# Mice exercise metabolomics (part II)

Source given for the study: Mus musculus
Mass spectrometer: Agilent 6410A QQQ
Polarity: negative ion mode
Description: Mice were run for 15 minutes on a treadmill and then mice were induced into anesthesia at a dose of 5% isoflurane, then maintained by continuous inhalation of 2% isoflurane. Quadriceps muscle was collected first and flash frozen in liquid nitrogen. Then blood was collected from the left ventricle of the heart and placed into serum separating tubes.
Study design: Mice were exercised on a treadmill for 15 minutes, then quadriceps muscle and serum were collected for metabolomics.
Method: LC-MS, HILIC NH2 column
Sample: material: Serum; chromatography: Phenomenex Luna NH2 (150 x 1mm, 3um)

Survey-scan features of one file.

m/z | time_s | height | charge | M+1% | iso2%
254.072 | 914 | 1.8e3 | 1 | 19 | -
228.099 | 914 | 1.5e3 | - | - | -
457.917 | 914 | 1.3e3 | 1 | 26 | -
477.916 | 914 | 1.1e3 | - | - | -
567.826 | 914 | 1.1e3 | - | - | -
260.090 | 914 | 1.0e3 | - | - | -
304.064 | 914 | 9.8e2 | - | - | -
673.097 | 914 | 8.1e2 | - | - | -
160.008 | 915 | 1.1e3 | - | - | -
330.074 | 915 | 8.6e2 | - | - | -
711.054 | 915 | 8.2e2 | - | - | -
208.935 | 916 | 1.7e3 | - | - | -
388.133 | 916 | 1.0e3 | - | - | -
444.242 | 916 | 8.4e2 | - | - | -
489.277 | 917 | 1.2e3 | - | - | -
143.108 | 918 | 1.1e3 | - | - | -
515.284 | 918 | 8.6e2 | - | - | -
635.357 | 918 | 8.3e2 | - | - | -
714.165 | 919 | 2.7e3 | - | - | -
752.121 | 920 | 9.0e2 | - | - | -
318.081 | 921 | 8.2e2 | - | - | -
433.296 | 921 | 8.1e2 | - | - | -
116.962 | 922 | 1.4e3 | - | - | -
331.107 | 922 | 1.0e3 | - | - | -
274.056 | 923 | 1.7e3 | - | - | -
250.981 | 923 | 9.6e2 | - | - | -
210.930 | 925 | 1.2e3 | - | - | -
459.260 | 925 | 1.2e3 | - | - | -
304.064 | 925 | 9.6e2 | - | - | -
258.923 | 925 | 8.5e2 | - | - | -
445.235 | 926 | 1.6e3 | 1 | 47 | -
162.841 | 929 | 1.9e3 | - | - | -
108.903 | 929 | 1.5e3 | - | - | -
197.809 | 930 | 2.9e3 | - | - | -
134.897 | 930 | 2.4e3 | - | - | -
343.212 | 930 | 1.1e3 | - | - | -
208.936 | 931 | 2.1e3 | - | - | -
261.059 | 931 | 1.4e3 | - | - | -
447.227 | 931 | 1.1e3 | - | - | -
256.237 | 931 | 9.3e2 | - | - | -
172.883 | 931 | 8.9e2 | - | - | -
156.913 | 931 | 8.4e2 | - | - | -
389.181 | 932 | 2.1e3 | - | - | -
318.077 | 932 | 1.1e3 | - | - | -
238.862 | 932 | 9.9e2 | - | - | -
433.297 | 933 | 8.5e2 | - | - | -
375.171 | 935 | 1.4e3 | - | - | -
315.180 | 936 | 1.4e3 | - | - | -
331.110 | 936 | 1.2e3 | - | - | -
136.893 | 936 | 1.2e3 | - | - | -
173.962 | 937 | 8.8e2 | - | - | -
283.265 | 938 | 2.1e3 | - | - | -
108.906 | 938 | 1.4e3 | - | - | -
339.034 | 939 | 1.3e3 | - | - | -
143.110 | 939 | 1.1e3 | - | - | -
327.019 | 939 | 1.1e3 | - | - | -
285.100 | 939 | 1.0e3 | - | - | -
176.046 | 940 | 1.0e3 | - | - | -
164.837 | 940 | 8.1e2 | - | - | -
250.983 | 941 | 1.1e3 | - | - | -
141.017 | 941 | 8.9e2 | - | - | -
156.915 | 942 | 8.3e2 | - | - | -
329.095 | 943 | 8.0e2 | - | - | -
134.897 | 944 | 3.3e3 | - | - | -
203.069 | 944 | 1.1e3 | - | - | -
255.233 | 945 | 3.9e3 | 1 | 26 | -
288.912 | 945 | 1.0e3 | - | - | -
285.208 | 946 | 9.3e2 | - | - | -
132.939 | 947 | 2.3e3 | - | - | -
312.794 | 947 | 8.1e2 | - | - | -
232.926 | 948 | 3.0e3 | - | - | -
345.093 | 948 | 1.1e3 | - | - | -
263.114 | 948 | 1.0e3 | - | - | -
286.913 | 949 | 1.7e3 | - | - | -
399.102 | 950 | 2.5e3 | - | - | -
325.023 | 950 | 1.9e3 | - | - | -
210.927 | 950 | 1.8e3 | - | - | -
230.848 | 950 | 1.0e3 | - | - | -
489.281 | 950 | 1.0e3 | - | - | -
193.055 | 950 | 8.4e2 | - | - | -
261.061 | 951 | 1.4e3 | - | - | -
220.889 | 951 | 1.3e3 | - | - | -
470.258 | 951 | 1.3e3 | - | - | -
189.055 | 951 | 1.2e3 | - | - | -
256.240 | 951 | 1.1e3 | - | - | -
208.936 | 952 | 2.4e3 | - | - | -
136.892 | 952 | 1.4e3 | - | - | -
201.078 | 952 | 1.0e3 | - | - | -
285.104 | 952 | 9.1e2 | - | - | -
188.058 | 953 | 4.1e3 | - | - | -
141.020 | 954 | 1.0e3 | - | - | -
154.946 | 955 | 3.0e3 | - | - | -
489.275 | 955 | 9.4e2 | - | - | -
231.123 | 955 | 9.4e2 | - | - | -
130.053 | 956 | 3.2e3 | - | - | -
307.081 | 956 | 1.4e3 | - | - | -
304.776 | 956 | 9.4e2 | - | - | -
325.169 | 957 | 1.4e3 | - | - | -
211.058 | 958 | 2.0e3 | - | - | -
203.089 | 958 | 1.7e3 | - | - | -
217.107 | 958 | 1.4e3 | - | - | -
136.935 | 958 | 1.1e3 | - | - | -
156.031 | 958 | 9.2e2 | - | - | -
141.017 | 958 | 8.7e2 | - | - | -
215.130 | 959 | 2.8e3 | - | - | -
687.076 | 960 | 9.1e2 | - | - | -
225.062 | 961 | 1.8e3 | - | - | -
651.102 | 962 | 1.2e3 | - | - | -
313.055 | 963 | 2.2e3 | - | - | -
115.086 | 963 | 1.1e3 | - | - | -
131.001 | 963 | 9.2e2 | - | - | -
177.051 | 964 | 1.3e3 | - | - | -
300.058 | 964 | 9.5e2 | - | - | -
258.932 | 964 | 9.4e2 | - | - | -
134.907 | 965 | 2.5e3 | - | - | -
197.820 | 965 | 2.0e3 | - | - | -
74.033 | 965 | 1.9e3 | - | - | -
638.075 | 965 | 1.5e3 | - | - | -
220.897 | 965 | 1.4e3 | - | - | -
236.872 | 966 | 2.6e3 | - | - | -
275.032 | 966 | 2.1e3 | - | - | -
72.979 | 966 | 1.2e3 | - | - | -
174.995 | 966 | 1.0e3 | - | - | -
136.035 | 967 | 1.4e3 | - | - | -
116.970 | 967 | 1.3e3 | - | - | -
629.142 | 967 | 1.1e3 | - | - | -
310.805 | 967 | 9.7e2 | - | - | -
170.982 | 968 | 2.1e3 | - | - | -
624.060 | 968 | 1.9e3 | 1 | 24 | -
157.001 | 968 | 1.5e3 | - | - | -
237.000 | 968 | 1.4e3 | - | - | -
138.953 | 968 | 1.3e3 | - | - | -
279.044 | 968 | 1.3e3 | - | - | -
192.968 | 968 | 9.7e2 | - | - | -
112.906 | 968 | 9.3e2 | - | - | -
244.914 | 968 | 9.2e2 | - | - | -
230.857 | 968 | 8.6e2 | - | - | -
132.947 | 969 | 2.1e3 | - | - | -
110.909 | 969 | 1.2e3 | - | - | -
564.071 | 969 | 1.1e3 | - | - | -
143.116 | 969 | 1.0e3 | - | - | -
112.055 | 969 | 9.5e2 | - | - | -
536.080 | 969 | 8.1e2 | - | - | -
207.078 | 970 | 3.9e3 | 1 | 17 | -
108.912 | 970 | 1.1e3 | - | - | -
136.901 | 970 | 1.1e3 | - | - | -
176.057 | 970 | 1.1e3 | - | - | -
610.043 | 970 | 8.6e2 | - | - | -
238.869 | 970 | 8.2e2 | - | - | -
154.926 | 971 | 2.9e3 | - | - | -
572.085 | 971 | 2.2e3 | 1 | 30 | -
246.909 | 971 | 8.2e2 | - | - | -
61.001 | 972 | 1.5e3 | - | - | -
188.990 | 972 | 1.3e3 | - | - | -
136.944 | 972 | 8.7e2 | - | - | -
228.858 | 973 | 1.0e3 | - | - | -
94.990 | 973 | 9.5e2 | - | - | -
187.105 | 973 | 9.4e2 | - | - | -
248.981 | 974 | 3.9e3 | - | - | -
644.033 | 974 | 3.3e3 | 1 | 21 | 20
248.052 | 974 | 8.6e2 | - | - | -
304.949 | 975 | 2.6e3 | - | - | -
560.085 | 975 | 1.4e3 | - | - | -
147.036 | 975 | 1.4e3 | - | - | -
78.967 | 975 | 1.3e3 | - | - | -
306.998 | 975 | 1.1e3 | - | - | -
300.055 | 975 | 1.0e3 | - | - | -
376.888 | 975 | 1.0e3 | - | - | -
189.083 | 975 | 8.2e2 | - | - | -
59.018 | 976 | 2.7e3 | - | - | -
286.976 | 976 | 1.9e3 | - | - | -
171.012 | 976 | 1.5e3 | - | - | -
459.036 | 976 | 1.4e3 | - | - | -
243.034 | 976 | 1.4e3 | - | - | -
496.991 | 976 | 1.2e3 | - | - | -
129.027 | 976 | 9.4e2 | - | - | -
193.060 | 976 | 8.2e2 | - | - | -
154.955 | 977 | 3.1e3 | - | - | -
378.878 | 977 | 8.3e2 | - | - | -
255.239 | 978 | 3.8e3 | - | - | -
156.995 | 978 | 1.5e3 | - | - | -
495.064 | 978 | 9.7e2 | - | - | -
141.024 | 978 | 9.4e2 | - | - | -
305.055 | 978 | 9.1e2 | - | - | -
211.009 | 979 | 2.6e3 | - | - | -
138.947 | 979 | 1.5e3 | - | - | -
822.106 | 979 | 1.5e3 | 1 | 40 | -
264.048 | 979 | 1.2e3 | - | - | -
340.978 | 979 | 1.2e3 | - | - | -
259.028 | 980 | 3.0e3 | - | - | -
338.981 | 980 | 2.0e3 | - | - | -
125.008 | 980 | 1.2e3 | - | - | -
250.988 | 980 | 1.1e3 | - | - | -
349.052 | 980 | 9.8e2 | - | - | -
171.146 | 980 | 9.7e2 | - | - | -
236.868 | 981 | 2.4e3 | - | - | -
489.282 | 981 | 1.0e3 | - | - | -
246.895 | 981 | 9.4e2 | - | - | -
425.086 | 982 | 3.8e3 | - | - | -
127.082 | 982 | 3.5e3 | - | - | -
325.022 | 982 | 1.7e3 | - | - | -
463.040 | 982 | 1.3e3 | - | - | -
339.035 | 982 | 1.2e3 | - | - | -
358.094 | 982 | 1.1e3 | - | - | -
289.036 | 982 | 1.1e3 | - | - | -
156.923 | 982 | 8.9e2 | - | - | -
283.274 | 983 | 2.0e3 | - | - | -
603.007 | 983 | 1.9e3 | - | - | -
160.848 | 983 | 1.4e3 | - | - | -
114.931 | 983 | 9.3e2 | - | - | -
304.066 | 983 | 9.1e2 | - | - | -
234.924 | 983 | 8.2e2 | - | - | -
208.941 | 984 | 3.9e3 | - | - | -
195.817 | 984 | 1.6e3 | - | - | -
118.948 | 984 | 1.4e3 | - | - | -
208.859 | 984 | 9.8e2 | - | - | -
305.050 | 984 | 9.5e2 | - | - | -
310.802 | 985 | 9.8e2 | - | - | -
172.891 | 985 | 9.6e2 | - | - | -
190.893 | 985 | 8.5e2 | - | - | -
444.246 | 985 | 8.1e2 | - | - | -
248.976 | 986 | 3.7e3 | - | - | -
288.916 | 986 | 1.3e3 | - | - | -
116.964 | 986 | 1.2e3 | - | - | -
327.018 | 986 | 8.4e2 | - | - | -
285.111 | 987 | 8.1e2 | - | - | -
395.980 | 988 | 2.7e3 | - | - | -
360.004 | 988 | 1.6e3 | - | - | -
156.992 | 988 | 1.2e3 | - | - | -
176.050 | 988 | 8.9e2 | - | - | -
457.972 | 988 | 8.7e2 | - | - | -
397.974 | 989 | 1.3e3 | - | - | -
188.910 | 989 | 1.1e3 | - | - | -
359.126 | 989 | 9.0e2 | - | - | -
380.006 | 989 | 8.2e2 | - | - | -
236.863 | 990 | 2.2e3 | - | - | -
110.903 | 990 | 1.3e3 | - | - | -
263.055 | 990 | 1.1e3 | - | - | -
344.035 | 991 | 1.3e3 | - | - | -
470.260 | 992 | 1.2e3 | - | - | -
331.109 | 992 | 9.5e2 | - | - | -
233.928 | 992 | 8.9e2 | - | - | -
60.997 | 993 | 1.4e3 | - | - | -
197.811 | 994 | 1.8e3 | - | - | -
288.912 | 994 | 1.2e3 | - | - | -
173.960 | 994 | 8.2e2 | - | - | -
418.946 | 995 | 9.6e2 | - | - | -
96.975 | 995 | 8.8e2 | - | - | -
398.958 | 996 | 3.0e3 | - | - | -
434.920 | 996 | 2.1e3 | - | - | -
596.021 | 996 | 1.3e3 | - | - | -
436.915 | 996 | 1.0e3 | - | - | -
647.067 | 996 | 9.8e2 | - | - | -
472.887 | 996 | 9.0e2 | - | - | -
274.056 | 997 | 1.6e3 | - | - | -
345.092 | 997 | 1.4e3 | - | - | -
401.012 | 997 | 1.2e3 | - | - | -
380.988 | 997 | 1.2e3 | - | - | -
280.027 | 997 | 1.1e3 | - | - | -
382.986 | 997 | 9.0e2 | - | - | -
487.287 | 998 | 2.0e3 | - | - | -
345.016 | 998 | 1.5e3 | - | - | -
670.093 | 998 | 1.4e3 | - | - | -
138.943 | 998 | 1.3e3 | - | - | -
108.906 | 998 | 1.2e3 | - | - | -
337.061 | 998 | 1.1e3 | - | - | -
685.111 | 998 | 9.8e2 | - | - | -
114.929 | 998 | 9.4e2 | - | - | -
421.988 | 999 | 2.4e3 | - | - | -
134.049 | 999 | 1.6e3 | - | - | -
457.947 | 999 | 1.2e3 | - | - | -
94.984 | 999 | 1.0e3 | - | - | -
136.936 | 999 | 1.0e3 | - | - | -
256.241 | 999 | 9.7e2 | - | - | -
693.120 | 999 | 8.8e2 | - | - | -
495.917 | 999 | 8.4e2 | - | - | -
472.254 | 999 | 8.4e2 | - | - | -
331.105 | 999 | 8.4e2 | - | - | -
435.007 | 1000 | 3.9e3 | - | - | -
436.999 | 1000 | 1.6e3 | - | - | -
708.133 | 1000 | 1.6e3 | - | - | -
404.015 | 1000 | 1.4e3 | - | - | -
424.032 | 1000 | 1.1e3 | - | - | -
211.002 | 1000 | 1.1e3 | - | - | -
406.014 | 1000 | 9.4e2 | - | - | -
746.090 | 1000 | 8.9e2 | - | - | -
162.841 | 1000 | 8.8e2 | - | - | -
199.807 | 1001 | 1.4e3 | - | - | -
220.892 | 1001 | 1.4e3 | - | - | -
248.044 | 1001 | 9.8e2 | - | - | -
419.033 | 1001 | 9.5e2 | - | - | -
459.944 | 1001 | 8.1e2 | - | - | -
1191.274 | 1002 | 2.7e3 | - | - | -
1086.157 | 1002 | 2.5e3 | - | - | -
1081.259 | 1002 | 2.4e3 | - | - | -
110.901 | 1002 | 1.1e3 | - | - | -
112.897 | 1002 | 8.4e2 | - | - | -
503.278 | 1003 | 1.1e3 | - | - | -
1188.087 | 1003 | 1.1e3 | - | - | -
143.110 | 1003 | 9.7e2 | - | - | -
132.941 | 1004 | 2.5e3 | - | - | -
1189.388 | 1004 | 2.4e3 | - | - | -
1086.324 | 1004 | 1.5e3 | - | - | -
1077.703 | 1005 | 3.3e3 | - | - | -
1191.080 | 1005 | 3.3e3 | - | - | -
121.032 | 1005 | 3.1e3 | - | - | -
165.022 | 1005 | 2.7e3 | - | - | -
197.810 | 1005 | 2.7e3 | - | - | -
1194.666 | 1005 | 2.3e3 | - | - | -
195.813 | 1005 | 2.3e3 | - | - | -
160.843 | 1005 | 8.7e2 | - | - | -
990.813 | 1006 | 2.7e3 | - | - | -
210.926 | 1007 | 1.1e3 | - | - | -
1187.479 | 1009 | 3.7e3 | - | - | -
1185.576 | 1009 | 3.1e3 | - | - | -
1195.073 | 1009 | 1.5e3 | - | - | -
171.140 | 1009 | 1.0e3 | - | - | -
208.074 | 1009 | 8.8e2 | - | - | -
1086.064 | 1010 | 2.7e3 | - | - | -
1081.165 | 1010 | 2.6e3 | - | - | -
1185.984 | 1010 | 1.3e3 | - | - | -
1082.696 | 1011 | 3.8e3 | - | - | -
994.320 | 1011 | 2.6e3 | - | - | -
1195.390 | 1011 | 1.2e3 | - | - | -
1000.897 | 1011 | 1.0e3 | - | - | -
1088.155 | 1012 | 2.3e3 | - | - | -
310.818 | 1012 | 8.6e2 | - | - | -
1008.733 | 1012 | 8.2e2 | - | - | -
1084.703 | 1013 | 3.4e3 | - | - | -
1193.274 | 1013 | 3.2e3 | - | - | -
154.936 | 1013 | 2.9e3 | - | - | -
1195.263 | 1013 | 1.4e3 | - | - | -
156.990 | 1013 | 1.0e3 | - | - | -
1193.184 | 1014 | 3.9e3 | - | - | -
1193.373 | 1014 | 2.5e3 | - | - | -
1195.179 | 1014 | 1.3e3 | - | - | -
1197.275 | 1014 | 1.2e3 | - | - | -
444.764 | 1014 | 9.2e2 | - | - | -
1193.680 | 1014 | 8.8e2 | - | - | -
288.827 | 1014 | 8.7e2 | - | - | -
1040.039 | 1015 | 1.1e3 | - | - | -
286.835 | 1015 | 9.0e2 | - | - | -
291.031 | 1016 | 3.0e3 | - | - | -
285.103 | 1016 | 8.6e2 | - | - | -
255.007 | 1017 | 8.3e2 | - | - | -
156.933 | 1019 | 1.9e3 | - | - | -
252.925 | 1020 | 2.7e3 | - | - | -
312.885 | 1020 | 2.2e3 | - | - | -
272.868 | 1020 | 1.3e3 | - | - | -
141.018 | 1020 | 8.3e2 | - | - | -
292.869 | 1021 | 1.5e3 | - | - | -
305.049 | 1021 | 1.4e3 | - | - | -
442.768 | 1021 | 1.3e3 | - | - | -
294.882 | 1021 | 1.1e3 | - | - | -
286.838 | 1021 | 1.0e3 | - | - | -
506.767 | 1022 | 1.5e3 | - | - | -
392.855 | 1022 | 8.7e2 | - | - | -
118.953 | 1023 | 1.3e3 | - | - | -
252.849 | 1024 | 2.1e3 | - | - | -
306.835 | 1025 | 1.4e3 | - | - | -
212.902 | 1025 | 1.1e3 | - | - | -
190.894 | 1026 | 1.5e3 | - | - | -
175.946 | 1026 | 1.3e3 | - | - | -
626.696 | 1026 | 1.1e3 | - | - | -
488.794 | 1027 | 2.6e3 | - | - | -
426.792 | 1027 | 9.7e2 | - | - | -
312.878 | 1028 | 3.1e3 | - | - | -
196.934 | 1029 | 9.2e2 | - | - | -
472.818 | 1029 | 9.2e2 | - | - | -
172.901 | 1030 | 2.1e3 | - | - | -
374.845 | 1030 | 1.9e3 | - | - | -
336.884 | 1030 | 1.2e3 | - | - | -
350.827 | 1031 | 2.5e3 | - | - | -
454.819 | 1031 | 1.3e3 | - | - | -
624.727 | 1032 | 1.5e3 | - | - | -
178.887 | 1034 | 1.1e3 | - | - | -
492.788 | 1034 | 9.8e2 | - | - | -
230.914 | 1035 | 1.3e3 | - | - | -
820.672 | 1035 | 1.1e3 | - | - | -
308.827 | 1035 | 1.0e3 | - | - | -
708.693 | 1035 | 8.8e2 | - | - | -
474.808 | 1036 | 8.6e2 | - | - | -
586.771 | 1037 | 3.0e3 | - | - | -
684.746 | 1037 | 2.3e3 | - | - | -
640.701 | 1037 | 2.1e3 | - | - | -
430.856 | 1037 | 1.8e3 | - | - | -
272.871 | 1037 | 9.2e2 | - | - | -
468.812 | 1038 | 2.5e3 | - | - | -
508.767 | 1038 | 1.6e3 | - | - | -
212.906 | 1038 | 1.0e3 | - | - | -
158.927 | 1039 | 2.5e3 | - | - | -
738.678 | 1039 | 2.0e3 | - | - | -
370.836 | 1040 | 2.2e3 | - | - | -
196.897 | 1040 | 1.2e3 | - | - | -
177.054 | 1040 | 1.1e3 | - | - | -
274.868 | 1040 | 8.9e2 | - | - | -
550.781 | 1041 | 2.9e3 | - | - | -
414.847 | 1041 | 2.8e3 | - | - | -
292.925 | 1041 | 1.4e3 | - | - | -
356.847 | 1041 | 1.1e3 | - | - | -
